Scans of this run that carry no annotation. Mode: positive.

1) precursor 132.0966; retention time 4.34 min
86.094 100
113.963 70
115.037 25

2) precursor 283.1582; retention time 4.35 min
107.045 100
189.121 48
196.834 12
227.109 60
231.198 12
240.229 24
246.055 40
266.986 90
267.778 18
270.928 66
281.230 49

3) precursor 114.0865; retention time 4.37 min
90.004 4
103.513 33
114.089 100

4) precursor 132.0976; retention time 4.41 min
86.095 100
109.036 35
113.964 19

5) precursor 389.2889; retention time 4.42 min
81.070 22
89.082 19
118.081 24
146.078 26
215.113 20
235.086 22
255.214 15
265.880 17
270.243 100
270.292 18
271.252 18
292.905 21
324.119 16
331.380 15
333.849 18
350.872 35
359.870 16
370.881 30

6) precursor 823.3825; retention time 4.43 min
117.092 8
173.128 8
184.077 7
210.132 7
274.208 7
311.248 7
373.128 8
407.330 14
453.336 100
454.334 33
471.350 16
472.349 8
479.145 7
489.168 7
612.806 8
647.392 19
648.379 11
658.072 9

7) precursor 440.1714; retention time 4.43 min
221.107 47
245.200 61
259.122 56
305.328 100
308.901 45
338.252 84
341.094 54
344.923 62
351.223 57
370.870 76
374.845 53
378.267 50
404.220 53
410.030 44
417.500 67
420.898 76
424.317 96
431.175 46

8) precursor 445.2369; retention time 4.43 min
89.061 100
129.089 48
147.102 81
156.098 64
173.958 58
177.111 43
182.070 58
212.922 47
219.030 49
239.131 59
287.119 47
297.137 65
364.281 49
369.252 52
415.937 46
424.849 44
428.284 51
443.203 49

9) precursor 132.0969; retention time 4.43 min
87.101 25
94.936 37
107.027 52
109.028 49
113.964 100
132.098 42

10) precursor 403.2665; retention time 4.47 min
184.073 4
184.106 5
194.082 4
219.118 5
226.098 5
226.212 9
254.996 4
270.243 100
271.244 22
273.899 5
284.217 5
285.225 6
295.958 5
324.152 5
328.135 4
360.024 4
385.108 4
386.881 4

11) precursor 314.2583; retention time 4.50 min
115.037 30
149.058 30
216.117 23
239.093 35
244.024 26
246.221 30
248.247 36
252.869 30
253.098 27
258.218 18
267.115 28
271.926 25
278.243 100
278.934 28
279.250 72
280.870 19
295.215 24
296.260 51

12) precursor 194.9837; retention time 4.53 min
121.074 7
170.953 48
175.960 12
176.006 10
176.978 100
177.137 8
177.194 13
179.211 13
189.005 53
194.986 100

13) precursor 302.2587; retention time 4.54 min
119.079 8
124.109 4
183.171 5
189.096 5
200.203 5
226.216 38
227.215 12
236.237 13
238.243 4
246.227 5
248.246 6
249.228 4
266.248 100
266.291 6
267.251 16
282.913 7
284.258 17
285.259 13

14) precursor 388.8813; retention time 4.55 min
203.078 30
238.876 27
252.079 20
254.053 21
256.879 30
259.186 22
266.248 17
270.244 26
349.796 32
352.878 38
353.222 25
366.918 20
368.887 46
370.882 100
371.893 32
379.901 30
386.901 23
388.884 30

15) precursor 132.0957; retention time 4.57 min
113.961 20
114.968 9
132.099 100

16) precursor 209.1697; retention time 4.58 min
85.100 100
114.097 48
115.106 50
130.095 50
165.008 66
166.985 73
173.136 61
190.116 43
190.872 11
193.034 26

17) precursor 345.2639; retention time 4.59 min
117.001 2
139.113 3
163.108 2
224.917 2
226.216 100
226.284 3
227.218 9
260.865 3
273.146 2
273.881 2
278.264 2
290.141 2
292.146 2
302.361 2
317.155 2
321.879 2
326.674 2
343.189 2

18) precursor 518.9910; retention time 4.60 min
89.057 20
90.068 22
103.081 20
133.082 21
223.134 21
226.011 20
352.104 20
377.815 23
379.294 21
410.804 26
451.485 23
459.463 23
498.491 73
507.497 100
508.003 33
510.492 19
517.311 43
518.997 19

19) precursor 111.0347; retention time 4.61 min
90.933 5
93.070 25
99.531 100
108.350 4

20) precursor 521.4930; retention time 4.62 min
103.076 16
147.097 24
167.073 18
173.098 15
177.111 22
246.915 15
275.129 15
359.870 15
422.084 15
465.145 16
498.492 47
499.003 49
507.503 100
508.006 17
516.502 16
518.192 16
519.331 29
519.677 17

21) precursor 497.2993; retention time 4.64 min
103.076 100
117.089 47
121.082 31
136.075 30
143.103 28
177.114 41
187.112 30
191.126 52
224.130 32
226.160 28
243.149 32
252.176 40
267.176 32
296.127 28
359.192 33
387.240 32
494.349 32
495.299 45

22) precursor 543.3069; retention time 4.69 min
87.041 40
103.072 55
147.099 52
161.122 41
168.981 41
177.116 49
191.141 36
246.988 45
262.086 37
275.156 40
290.265 42
310.085 42
394.678 41
438.844 38
468.811 40
498.504 39
540.319 100
541.306 77

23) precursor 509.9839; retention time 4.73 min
89.058 22
98.985 23
103.081 46
173.093 24
185.951 20
249.182 22
253.170 36
255.174 24
288.091 21
321.933 26
339.198 24
351.870 22
360.764 22
433.948 25
442.480 23
498.498 90
504.345 24
507.499 100

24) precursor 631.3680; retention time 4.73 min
88.047 16
103.075 27
161.115 19
162.122 17
251.106 21
270.125 17
273.156 20
281.163 23
335.204 17
381.894 23
412.870 21
519.973 20
607.220 17
628.352 16
628.903 45
629.383 27
629.850 19
631.371 100

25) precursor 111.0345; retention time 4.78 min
79.019 30
87.005 65
88.022 100
96.010 20
97.026 33
99.009 23
101.999 6

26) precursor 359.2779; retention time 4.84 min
85.098 9
133.100 15
147.101 12
226.216 100
227.064 12
227.221 10
240.232 23
241.236 15
245.080 10
277.139 11
296.162 12
296.872 9
297.247 9
306.889 10
321.012 9
329.886 8
330.150 8
330.988 8

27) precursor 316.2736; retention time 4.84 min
109.103 3
123.115 4
197.187 8
198.192 3
214.215 3
215.220 2
248.234 2
250.253 16
251.251 5
260.236 4
262.249 6
263.234 6
278.245 5
279.254 5
280.263 100
281.265 25
298.274 38
299.282 9

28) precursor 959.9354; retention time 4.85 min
133.081 62
192.096 77
221.131 52
293.203 92
328.199 45
331.242 51
361.106 69
439.250 55
562.180 100
575.338 70
638.512 65
645.733 58
727.894 65
739.202 55
784.997 54
849.620 48
879.294 62
925.544 61

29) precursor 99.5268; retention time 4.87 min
79.521 8
88.022 56
90.525 59
97.527 65
99.530 100

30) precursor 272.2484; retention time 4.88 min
96.086 11
124.989 9
127.004 9
133.061 13
209.062 5
209.255 2
212.246 7
213.045 8
217.941 7
224.243 18
225.889 3
236.905 9
244.295 2
254.246 100
254.936 7
255.260 9
268.896 3
268.935 10

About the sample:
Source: Homo sapiens
Instrument: maXis
This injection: clinical group: healthy; method: C18 reverse phase, ESI positive, maXis; material: facial skin swab; extract: ethanol-water 1:1
Project: Shiseido skin samples
